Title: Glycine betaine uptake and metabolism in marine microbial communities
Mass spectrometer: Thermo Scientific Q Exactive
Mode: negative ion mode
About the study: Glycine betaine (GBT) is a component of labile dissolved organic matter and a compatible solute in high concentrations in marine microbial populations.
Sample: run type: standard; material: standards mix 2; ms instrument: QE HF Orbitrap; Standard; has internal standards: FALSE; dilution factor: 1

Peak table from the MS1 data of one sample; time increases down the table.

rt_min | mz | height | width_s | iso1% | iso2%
15.29 | 191.019 | 1.5e5 | 5 | - | -
15.32 | 111.936 | 1.3e5 | 14 | - | -
15.35 | 198.956 | 1.4e5 | 13 | - | -
15.36 | 61.027 | 3.1e5 | 21 | - | -
15.36 | 214.080 | 1.3e5 | 28 | - | -
15.38 | 96.008 | 1.9e5 | 69 | - | -
15.38 | 143.915 | 1.0e5 | 12 | - | -
15.39 | 60.957 | 2.6e5 | 8 | - | -
15.39 | 203.929 | 1.9e5 | 13 | - | -
15.41 | 63.999 | 2.1e5 | 5 | - | -
15.43 | 138.019 | 9.1e4 | 5 | - | -
15.44 | 134.035 | 4.6e5 | 11 | - | -
15.44 | 110.035 | 4.1e5 | 6 | - | -
15.44 | 159.067 | 3.7e5 | 9 | - | -
15.44 | 175.062 | 3.5e5 | 34 | - | -
15.44 | 95.024 | 3.1e5 | 8 | - | -
15.44 | 138.066 | 3.1e5 | 11 | - | -
15.44 | 108.019 | 2.6e5 | 14 | - | -
15.46 | 132.983 | 5.5e5 | 167 | - | -
15.46 | 172.976 | 3.7e5 | 53 | - | -
15.46 | 190.974 | 2.2e5 | 80 | - | -
15.47 | 60.967 | 4.8e5 | 15 | - | -
15.49 | 118.040 | 6.2e5 | 6 | - | -
15.49 | 148.051 | 5.4e5 | 16 | - | -
15.49 | 130.040 | 5.1e5 | 6 | - | -
15.49 | 121.051 | 4.9e5 | 7 | - | -
15.49 | 90.009 | 4.2e5 | 7 | - | -
15.49 | 189.078 | 3.4e5 | 18 | - | -
15.49 | 172.062 | 2.7e5 | 6 | - | -
15.49 | 173.083 | 2.4e5 | 12 | - | -
15.49 | 149.046 | 2.2e5 | 12 | - | -
15.49 | 146.071 | 2.2e5 | 5 | - | -
15.49 | 187.062 | 2.0e5 | 7 | - | -
15.49 | 137.035 | 1.9e5 | 22 | - | -
15.49 | 173.046 | 1.8e5 | 9 | - | -
15.49 | 160.051 | 1.7e5 | 9 | - | -
15.49 | 199.170 | 1.4e5 | 30 | - | -
15.49 | 249.970 | 1.3e5 | 35 | - | -
15.49 | 198.078 | 1.2e5 | 9 | - | -
15.51 | 215.074 | 9.1e4 | 12 | - | -
15.54 | 227.992 | 2.0e5 | 23 | - | -
15.55 | 60.957 | 3.5e5 | 28 | - | -
15.55 | 186.933 | 1.5e5 | 53 | - | -
15.58 | 133.984 | 1.9e5 | 15 | - | -
15.60 | 114.935 | 2.8e5 | 14 | - | -
15.60 | 61.998 | 2.0e5 | 9 | - | -
15.60 | 222.915 | 1.4e5 | 32 | - | -
15.61 | 63.999 | 1.4e5 | 9 | - | -
15.61 | 304.921 | 1.2e5 | 8 | - | -
15.61 | 174.974 | 7.6e4 | 7 | - | -
15.63 | 61.001 | 6.5e5 | 8 | - | -
15.63 | 214.081 | 9.7e4 | 11 | - | -
15.65 | 143.915 | 1.4e5 | 7 | - | -
15.66 | 61.005 | 2.4e5 | 22 | - | -
15.66 | 61.010 | 1.7e5 | 24 | - | -
15.68 | 114.935 | 2.6e5 | 5 | - | -
15.68 | 89.023 | 1.5e5 | 24 | - | -
15.69 | 61.036 | 2.4e5 | 16 | - | -
15.71 | 117.928 | 1.2e5 | 9 | - | -
15.72 | 148.051 | 4.4e5 | 5 | - | -
15.72 | 198.956 | 1.4e5 | 10 | - | -
15.74 | 92.024 | 6.9e5 | 5 | - | -
15.74 | 68.013 | 6.8e5 | 8 | - | -
15.74 | 122.035 | 5.1e5 | 13 | - | -
15.74 | 162.067 | 2.7e5 | 30 | - | -
15.74 | 125.035 | 2.2e5 | 6 | - | -
15.75 | 60.973 | 1.9e5 | 15 | - | -
15.77 | 74.024 | 1.6e5 | 16 | - | -
15.79 | 129.055 | 1.4e5 | 8 | - | -
15.80 | 87.008 | 2.1e5 | 43 | - | -
15.83 | 166.054 | 1.3e5 | 6 | - | -
15.89 | 272.925 | 1.6e5 | 27 | - | -
15.89 | 222.915 | 9.3e4 | 5 | - | -
15.92 | 138.019 | 1.3e5 | 57 | - | -
15.94 | 103.003 | 1.6e5 | 69 | - | -
15.96 | 337.907 | 5.2e5 | 62 | - | -
15.96 | 61.036 | 3.0e5 | 12 | - | -
15.97 | 114.935 | 3.2e5 | 18 | - | -
15.97 | 63.999 | 1.7e5 | 14 | - | -
15.99 | 131.035 | 5.2e5 | 4 | - | -
15.99 | 105.045 | 5.1e5 | 4 | - | -
15.99 | 148.051 | 4.7e5 | 5 | - | -
15.99 | 130.040 | 4.6e5 | 4 | - | -
15.99 | 171.067 | 4.1e5 | 6 | - | -
15.99 | 89.013 | 2.0e5 | 6 | - | -
16.00 | 99.925 | 1.8e5 | 18 | - | -
16.02 | 72.008 | 1.2e5 | 8 | - | -
16.03 | 60.870 | 6.7e5 | 6 | - | -
16.03 | 61.004 | 2.8e5 | 31 | - | -
16.03 | 190.974 | 2.0e5 | 34 | - | -
16.05 | 61.017 | 6.9e5 | 17 | - | -
16.05 | 61.027 | 3.6e5 | 18 | - | -
16.05 | 116.933 | 1.9e5 | 47 | - | -
16.10 | 120.056 | 5.9e5 | 4 | - | -
16.10 | 131.035 | 5.5e5 | 6 | - | -
16.10 | 65.013 | 5.3e5 | 10 | - | -
16.10 | 122.035 | 5.1e5 | 8 | - | -
16.10 | 162.067 | 2.8e5 | 8 | - | -
16.10 | 121.040 | 2.3e5 | 9 | - | -
16.10 | 111.019 | 1.5e5 | 13 | - | -
16.10 | 108.019 | 1.3e5 | 13 | - | -
16.11 | 61.036 | 2.5e5 | 8 | - | -
16.11 | 188.954 | 1.6e5 | 78 | - | -
16.11 | 210.059 | 1.4e5 | 17 | - | -
16.13 | 143.915 | 1.6e5 | 40 | - | -
16.14 | 249.146 | 2.1e5 | 28 | - | -
16.14 | 123.901 | 1.3e5 | 41 | - | -
16.16 | 133.984 | 1.8e5 | 29 | - | -
16.16 | 304.921 | 1.1e5 | 20 | - | -
16.19 | 256.236 | 2.7e5 | 25 | - | -
16.19 | 61.009 | 1.8e5 | 15 | - | -
16.19 | 60.975 | 1.5e5 | 9 | - | -
16.19 | 99.008 | 1.1e5 | 8 | - | -
16.20 | 187.145 | 2.2e5 | 17 | - | -
16.22 | 128.071 | 2.3e5 | 12 | - | -
16.22 | 85.028 | 1.1e5 | 8 | - | -
16.23 | 60.870 | 6.2e5 | 7 | - | -
16.23 | 226.054 | 1.8e5 | 75 | - | -
16.23 | 265.910 | 1.3e5 | 9 | - | -
16.23 | 102.027 | 1.2e5 | 5 | - | -
16.23 | 107.933 | 8.5e4 | 9 | - | -
16.23 | 157.086 | 7.2e4 | 5 | - | -
16.25 | 157.051 | 4.9e5 | 6 | - | -
16.25 | 121.051 | 4.7e5 | 10 | - | -
16.25 | 133.051 | 4.0e5 | 10 | - | -
16.25 | 186.078 | 3.2e5 | 8 | - | -
16.25 | 159.067 | 3.0e5 | 10 | - | -
16.25 | 97.040 | 1.7e5 | 17 | - | -
16.25 | 114.019 | 1.6e5 | 19 | - | -
16.25 | 172.007 | 1.5e5 | 17 | - | -
16.25 | 198.956 | 1.0e5 | 8 | - | -
16.26 | 61.004 | 3.5e5 | 21 | - | -
16.28 | 199.170 | 1.3e5 | 41 | - | -
16.28 | 112.998 | 1.0e5 | 10 | - | -
16.29 | 60.979 | 2.3e5 | 25 | - | -
16.31 | 136.051 | 5.6e5 | 9 | - | -
16.31 | 163.062 | 4.8e5 | 8 | - | -
16.31 | 138.066 | 3.3e5 | 5 | - | -
16.31 | 147.067 | 3.0e5 | 9 | - | -
16.31 | 110.035 | 3.0e5 | 7 | - | -
16.31 | 175.062 | 2.9e5 | 10 | - | -
16.31 | 124.051 | 2.9e5 | 21 | - | -
16.31 | 189.078 | 2.6e5 | 7 | - | -
16.31 | 144.056 | 2.6e5 | 10 | - | -
16.31 | 88.003 | 2.4e5 | 37 | - | -
16.31 | 125.035 | 2.0e5 | 9 | - | -
16.31 | 137.035 | 1.9e5 | 6 | - | -
16.31 | 187.062 | 1.9e5 | 13 | - | -
16.31 | 161.046 | 1.7e5 | 10 | - | -
16.31 | 103.998 | 1.6e5 | 33 | - | -
16.31 | 358.061 | 1.3e5 | 15 | - | -
16.31 | 100.040 | 1.1e5 | 7 | - | -
16.31 | 96.056 | 9.6e4 | 7 | - | -
16.31 | 115.003 | 9.3e4 | 14 | - | -
16.32 | 103.003 | 1.5e5 | 18 | - | -
16.34 | 118.040 | 5.2e5 | 6 | - | -
16.34 | 134.035 | 5.0e5 | 6 | - | -
16.34 | 130.040 | 3.9e5 | 17 | - | -
16.34 | 198.078 | 1.7e5 | 23 | - | -
16.37 | 85.028 | 1.4e5 | 7 | - | -
16.39 | 61.027 | 2.6e5 | 9 | - | -
16.40 | 166.054 | 1.2e5 | 10 | - | -
16.42 | 339.905 | 2.6e5 | 31 | - | -
16.42 | 60.974 | 1.6e5 | 12 | - | -
16.45 | 227.990 | 2.2e5 | 58 | - | -
16.45 | 63.999 | 2.0e5 | 19 | - | -
16.48 | 189.078 | 2.0e5 | 13 | - | -
16.48 | 60.763 | 1.4e5 | 6 | - | -
16.48 | 87.019 | 1.0e5 | 13 | - | -
16.49 | 99.925 | 1.6e5 | 15 | - | -
16.52 | 116.928 | 5.5e5 | 119 | - | -
16.52 | 122.035 | 4.6e5 | 10 | - | -
16.54 | 108.019 | 2.0e5 | 11 | - | -
16.54 | 61.005 | 1.9e5 | 7 | - | -
16.54 | 111.019 | 1.5e5 | 19 | - | -
16.54 | 114.019 | 1.3e5 | 13 | - | -
16.54 | 116.024 | 1.1e5 | 8 | - | -
16.54 | 99.008 | 1.1e5 | 10 | - | -
16.54 | 201.078 | 9.6e4 | 9 | - | -
16.59 | 92.024 | 6.1e5 | 4 | - | -
16.59 | 66.009 | 4.0e5 | 10 | - | -
16.59 | 82.040 | 3.4e5 | 23 | - | -
16.59 | 61.027 | 2.9e5 | 11 | - | -
16.59 | 114.935 | 2.4e5 | 9 | - | -
16.59 | 137.035 | 1.3e5 | 10 | - | -
16.63 | 129.091 | 1.8e5 | 25 | - | -
16.65 | 174.965 | 1.6e5 | 38 | - | -
16.65 | 188.954 | 1.4e5 | 7 | - | -
16.65 | 133.984 | 1.4e5 | 37 | - | -
16.66 | 272.925 | 1.6e5 | 40 | - | -
16.66 | 256.947 | 1.1e5 | 16 | - | -
16.68 | 114.935 | 2.4e5 | 6 | - | -
16.68 | 80.011 | 1.8e5 | 57 | - | -
16.68 | 85.028 | 1.5e5 | 28 | - | -
16.68 | 227.202 | 8.5e4 | 6 | - | -
16.71 | 112.998 | 1.3e5 | 12 | - | -
16.73 | 123.901 | 1.0e5 | 14 | - | -
16.76 | 186.933 | 1.7e5 | 74 | - | -
16.77 | 61.027 | 3.3e5 | 10 | - | -
16.77 | 171.138 | 1.2e5 | 16 | - | -
16.80 | 114.935 | 2.8e5 | 6 | - | -
16.80 | 210.059 | 1.3e5 | 10 | - | -
16.82 | 89.023 | 1.2e5 | 15 | - | -
16.83 | 136.051 | 6.7e5 | 4 | - | -
16.83 | 122.035 | 6.3e5 | 4 | - | -
16.83 | 65.013 | 6.2e5 | 6 | - | -
16.83 | 92.024 | 6.2e5 | 5 | - | -
16.83 | 82.029 | 4.9e5 | 6 | - | -
16.83 | 123.055 | 4.8e5 | 6 | - | -
16.83 | 110.035 | 4.5e5 | 7 | - | -
16.83 | 95.024 | 4.0e5 | 4 | - | -
16.83 | 82.040 | 3.6e5 | 4 | - | -
16.83 | 121.040 | 3.5e5 | 5 | - | -
16.83 | 175.062 | 3.5e5 | 6 | - | -
16.83 | 111.055 | 3.5e5 | 7 | - | -
16.83 | 107.024 | 3.4e5 | 6 | - | -
16.83 | 138.066 | 3.1e5 | 6 | - | -
16.83 | 124.051 | 3.1e5 | 3 | - | -
16.83 | 97.040 | 2.6e5 | 3 | - | -
16.83 | 108.019 | 2.2e5 | 11 | - | -
16.83 | 99.019 | 1.8e5 | 7 | - | -
16.83 | 111.019 | 1.7e5 | 7 | - | -
16.83 | 161.046 | 1.5e5 | 5 | - | -
16.83 | 160.051 | 1.4e5 | 7 | - | -
16.83 | 134.972 | 1.2e5 | 11 | - | -
16.83 | 100.039 | 1.1e5 | 7 | - | -
16.85 | 168.960 | 1.5e5 | 28 | - | -
16.85 | 99.008 | 1.4e5 | 10 | - | -
16.85 | 102.027 | 1.4e5 | 14 | - | -
16.87 | 129.055 | 1.9e5 | 69 | - | -
16.88 | 143.070 | 1.1e5 | 15 | - | -
16.90 | 111.936 | 1.2e5 | 17 | - | -
16.91 | 61.010 | 1.8e5 | 32 | - | -
16.93 | 171.067 | 6.6e5 | 5 | - | -
16.93 | 175.062 | 6.1e5 | 14 | - | -
16.93 | 150.066 | 6.0e5 | 5 | - | -
16.93 | 159.067 | 5.1e5 | 13 | - | -
16.93 | 119.024 | 4.8e5 | 12 | - | -
16.93 | 186.078 | 4.6e5 | 16 | - | -
16.93 | 147.067 | 4.3e5 | 27 | - | -
16.93 | 61.004 | 3.1e5 | 21 | - | -
16.93 | 144.056 | 2.9e5 | 16 | - | -
16.93 | 134.981 | 2.0e5 | 13 | - | -
16.93 | 210.059 | 1.5e5 | 7 | - | -
16.94 | 61.036 | 2.4e5 | 28 | - | -
16.94 | 227.991 | 2.2e5 | 62 | - | -
16.94 | 60.973 | 2.1e5 | 12 | - | -
16.96 | 60.967 | 6.7e5 | 15 | - | -
16.96 | 171.138 | 1.4e5 | 12 | - | -
16.97 | 214.933 | 1.7e5 | 10 | - | -
16.99 | 198.078 | 2.7e5 | 18 | - | -
16.99 | 100.003 | 1.1e5 | 8 | - | -
17.02 | 122.035 | 6.0e5 | 11 | - | -
17.02 | 82.029 | 6.0e5 | 6 | - | -
17.02 | 95.024 | 5.4e5 | 7 | - | -
17.02 | 81.045 | 5.2e5 | 5 | - | -
17.02 | 107.024 | 4.9e5 | 9 | - | -
17.02 | 133.051 | 4.3e5 | 7 | - | -
17.02 | 82.040 | 4.2e5 | 4 | - | -
17.02 | 189.078 | 4.1e5 | 8 | - | -
17.02 | 93.008 | 3.7e5 | 10 | - | -
17.02 | 97.040 | 3.3e5 | 11 | - | -
17.02 | 124.051 | 3.2e5 | 15 | - | -
17.02 | 74.024 | 2.6e5 | 26 | - | -
17.02 | 96.008 | 1.9e5 | 76 | - | -
17.02 | 94.029 | 1.4e5 | 11 | - | -
17.02 | 213.073 | 1.4e5 | 12 | - | -
17.02 | 99.925 | 1.0e5 | 6 | - | -
17.04 | 134.035 | 6.3e5 | 13 | - | -
17.04 | 135.055 | 1.8e5 | 7 | - | -
17.04 | 107.037 | 1.5e5 | 10 | - | -
17.07 | 90.009 | 4.6e5 | 15 | - | -
17.07 | 162.067 | 3.8e5 | 15 | - | -
17.07 | 187.062 | 2.4e5 | 13 | - | -
17.07 | 164.046 | 1.2e5 | 11 | - | -
17.08 | 227.987 | 1.9e5 | 30 | - | -
17.08 | 272.925 | 1.3e5 | 15 | - | -
17.10 | 60.974 | 1.7e5 | 7 | - | -
17.10 | 215.074 | 1.6e5 | 49 | - | -
17.10 | 99.008 | 1.4e5 | 10 | - | -
17.10 | 138.019 | 1.3e5 | 13 | - | -
17.11 | 125.035 | 2.7e5 | 10 | - | -
17.11 | 137.035 | 2.2e5 | 7 | - | -
17.13 | 137.940 | 5.9e5 | 81 | - | -
17.13 | 114.019 | 1.2e5 | 6 | - | -
17.13 | 115.003 | 9.5e4 | 6 | - | -
17.18 | 174.965 | 1.5e5 | 35 | - | -
17.18 | 123.901 | 1.3e5 | 16 | - | -
17.18 | 134.981 | 1.1e5 | 15 | - | -
17.19 | 61.036 | 2.6e5 | 10 | - | -
17.19 | 171.138 | 1.7e5 | 44 | - | -
17.19 | 102.027 | 1.1e5 | 7 | - | -
17.19 | 143.070 | 9.6e4 | 7 | - | -
17.21 | 280.906 | 1.6e5 | 48 | - | -
17.22 | 246.930 | 1.5e5 | 24 | - | -
17.22 | 103.998 | 1.1e5 | 17 | - | -
17.24 | 61.010 | 1.8e5 | 7 | - | -
17.24 | 213.089 | 1.2e5 | 8 | - | -
17.24 | 210.974 | 1.1e5 | 14 | - | -
17.24 | 183.067 | 8.6e4 | 7 | - | -
17.25 | 63.999 | 1.5e5 | 15 | - | -
17.27 | 60.947 | 3.2e5 | 21 | - | -
17.27 | 192.963 | 1.3e5 | 10 | - | -
17.27 | 114.019 | 1.0e5 | 4 | - | -
17.29 | 66.009 | 2.1e5 | 7 | - | -
17.29 | 188.954 | 1.2e5 | 10 | - | -
17.29 | 214.080 | 1.2e5 | 25 | - | -
17.30 | 105.045 | 4.2e5 | 5 | - | -
17.30 | 154.971 | 1.3e5 | 9 | - | -
17.30 | 100.039 | 8.8e4 | 7 | - | -
17.32 | 118.040 | 5.7e5 | 4 | - | -
17.32 | 108.019 | 1.9e5 | 20 | - | -
17.32 | 97.040 | 1.8e5 | 15 | - | -
17.32 | 111.019 | 1.4e5 | 20 | - | -
17.32 | 284.268 | 1.1e5 | 10 | - | -
17.33 | 210.059 | 1.2e5 | 8 | - | -
17.38 | 99.008 | 1.5e5 | 6 | - | -
17.38 | 133.984 | 1.4e5 | 36 | - | -
17.38 | 152.046 | 1.2e5 | 8 | - | -
17.39 | 134.981 | 1.4e5 | 29 | - | -
17.41 | 189.078 | 1.4e5 | 4 | - | -
17.41 | 96.008 | 1.2e5 | 6 | - | -
17.43 | 63.999 | 1.4e5 | 10 | - | -
17.43 | 246.930 | 1.3e5 | 12 | - | -
17.43 | 99.925 | 1.3e5 | 17 | - | -
17.44 | 120.971 | 5.2e5 | 58 | - | -
17.44 | 214.081 | 1.5e5 | 7 | - | -
17.46 | 116.933 | 2.0e5 | 39 | - | -
17.47 | 112.998 | 1.3e5 | 20 | - | -
17.49 | 89.023 | 1.3e5 | 16 | - | -
17.50 | 226.054 | 1.5e5 | 11 | - | -
17.50 | 199.170 | 1.2e5 | 9 | - | -
17.53 | 92.024 | 6.2e5 | 6 | - | -
17.53 | 163.062 | 6.2e5 | 7 | - | -
17.53 | 150.066 | 4.1e5 | 7 | - | -
17.53 | 110.035 | 3.1e5 | 3 | - | -
17.53 | 60.947 | 2.8e5 | 17 | - | -
17.53 | 61.036 | 2.7e5 | 12 | - | -
17.53 | 100.039 | 1.2e5 | 7 | - | -
17.55 | 114.935 | 3.2e5 | 223 | - | -
17.55 | 177.078 | 2.1e5 | 7 | - | -
17.55 | 152.046 | 1.8e5 | 6 | - | -
17.55 | 113.034 | 1.1e5 | 4 | - | -
17.57 | 118.040 | 6.9e5 | 5 | - | -
17.57 | 130.040 | 6.1e5 | 6 | - | -
17.57 | 171.067 | 6.0e5 | 5 | - | -
17.57 | 105.045 | 5.8e5 | 5 | - | -
17.57 | 157.051 | 5.5e5 | 6 | - | -
17.57 | 133.051 | 4.5e5 | 5 | - | -
17.57 | 90.009 | 4.1e5 | 5 | - | -
17.57 | 121.040 | 3.1e5 | 5 | - | -
17.57 | 60.979 | 3.0e5 | 35 | - | -
17.57 | 187.062 | 2.9e5 | 5 | - | -
17.57 | 144.056 | 2.9e5 | 7 | - | -
17.57 | 119.024 | 2.6e5 | 5 | - | -
17.57 | 201.078 | 2.2e5 | 11 | - | -
17.57 | 173.083 | 1.8e5 | 23 | - | -
17.57 | 161.083 | 1.7e5 | 10 | - | -
17.58 | 190.974 | 1.8e5 | 99 | - | -
17.60 | 227.989 | 2.0e5 | 25 | - | -
17.60 | 215.074 | 1.5e5 | 25 | - | -
17.61 | 227.985 | 1.9e5 | 7 | - | -
17.61 | 272.925 | 1.1e5 | 8 | - | -
17.64 | 61.027 | 3.3e5 | 28 | - | -
17.64 | 192.976 | 1.6e5 | 13 | - | -
17.64 | 188.954 | 1.1e5 | 14 | - | -
17.64 | 134.985 | 9.6e4 | 8 | - | -
17.66 | 168.960 | 1.8e5 | 162 | - | -
17.66 | 246.930 | 1.2e5 | 18 | - | -
17.66 | 103.998 | 9.1e4 | 9 | - | -
17.67 | 114.019 | 1.7e5 | 15 | - | -
17.69 | 175.062 | 3.4e5 | 7 | - | -
17.69 | 90.009 | 2.9e5 | 4 | - | -
17.69 | 160.051 | 1.7e5 | 18 | - | -
17.71 | 122.035 | 6.7e5 | 5 | - | -
17.71 | 159.067 | 4.8e5 | 4 | - | -
17.71 | 198.078 | 2.8e5 | 12 | - | -
17.71 | 147.067 | 2.4e5 | 7 | - | -
17.71 | 187.062 | 2.3e5 | 12 | - | -
17.71 | 137.035 | 1.9e5 | 6 | - | -
17.71 | 172.062 | 1.9e5 | 9 | - | -
17.71 | 202.073 | 1.8e5 | 7 | - | -
17.71 | 133.040 | 1.7e5 | 9 | - | -
17.71 | 173.046 | 1.7e5 | 7 | - | -
17.71 | 72.008 | 1.5e5 | 18 | - | -
17.72 | 186.078 | 2.9e5 | 15 | - | -
17.72 | 94.029 | 1.1e5 | 12 | - | -
17.72 | 166.054 | 9.2e4 | 7 | - | -
17.77 | 177.078 | 2.5e5 | 11 | - | -
17.77 | 149.046 | 2.3e5 | 16 | - | -
17.77 | 125.035 | 1.8e5 | 22 | - | -
17.77 | 85.028 | 1.6e5 | 39 | - | -
17.77 | 89.023 | 1.2e5 | 21 | - | -
17.80 | 60.967 | 5.7e5 | 20 | - | -
17.81 | 61.027 | 3.1e5 | 18 | - | -
17.81 | 61.999 | 2.1e5 | 7 | - | -
17.81 | 116.024 | 1.5e5 | 18 | - | -
17.83 | 131.035 | 6.1e5 | 5 | - | -
17.83 | 256.237 | 2.1e5 | 19 | - | -
17.83 | 188.954 | 1.2e5 | 12 | - | -
